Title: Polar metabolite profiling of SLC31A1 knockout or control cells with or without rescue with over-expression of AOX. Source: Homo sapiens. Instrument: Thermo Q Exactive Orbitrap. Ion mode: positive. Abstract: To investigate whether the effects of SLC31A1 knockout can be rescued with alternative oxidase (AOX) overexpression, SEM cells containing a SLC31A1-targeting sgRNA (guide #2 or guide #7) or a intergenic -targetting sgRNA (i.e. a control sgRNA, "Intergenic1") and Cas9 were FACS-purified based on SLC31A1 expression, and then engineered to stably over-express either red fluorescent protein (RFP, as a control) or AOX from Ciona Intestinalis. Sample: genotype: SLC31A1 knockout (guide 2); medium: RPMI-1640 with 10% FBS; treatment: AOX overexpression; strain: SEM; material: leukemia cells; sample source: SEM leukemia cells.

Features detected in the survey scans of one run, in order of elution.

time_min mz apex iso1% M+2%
19.37 294.227 5.1e4 - -
19.37 119.090 2.6e4 - -
19.37 212.165 2.3e4 - -
19.40 292.908 3.6e4 - -
19.43 190.107 4.7e4 - -
19.43 194.085 3.1e4 - -
19.43 322.878 3.1e4 - -
19.45 404.824 2.4e4 - -
19.48 282.839 8.4e4 - -
19.48 338.852 2.8e4 - -
19.48 240.931 2.3e4 - -
19.48 284.837 2.3e4 - -
19.50 374.853 2.5e4 - -
19.50 178.874 2.3e4 - -
19.53 242.910 3.3e4 - -
19.58 202.918 4.6e4 - -
19.58 308.881 3.7e4 - -
19.58 172.097 2.5e4 - -
19.61 217.107 3.1e4 - -
19.66 162.076 2.8e4 - -
19.69 382.843 2.5e4 - -
19.69 416.830 2.5e4 - -
19.71 180.045 9.1e4 - -
19.71 312.900 6.2e4 - -
19.71 316.870 2.6e4 - -
19.71 180.904 2.2e4 - -
19.77 193.134 2.2e4 - -
19.82 454.814 2.8e4 - -
19.84 164.067 2.4e5 - -
19.84 218.949 9.7e4 - -
19.84 378.872 7.4e4 - -
19.84 273.960 6.5e4 - -
19.84 208.154 5.3e4 - -
19.84 241.155 3.9e4 - -
19.84 226.937 3.8e4 - -
19.84 360.864 3.1e4 - -
19.84 141.051 2.5e4 - -
19.84 331.944 2.4e4 - -
19.84 122.006 2.3e4 - -
19.87 139.018 6.3e4 - -
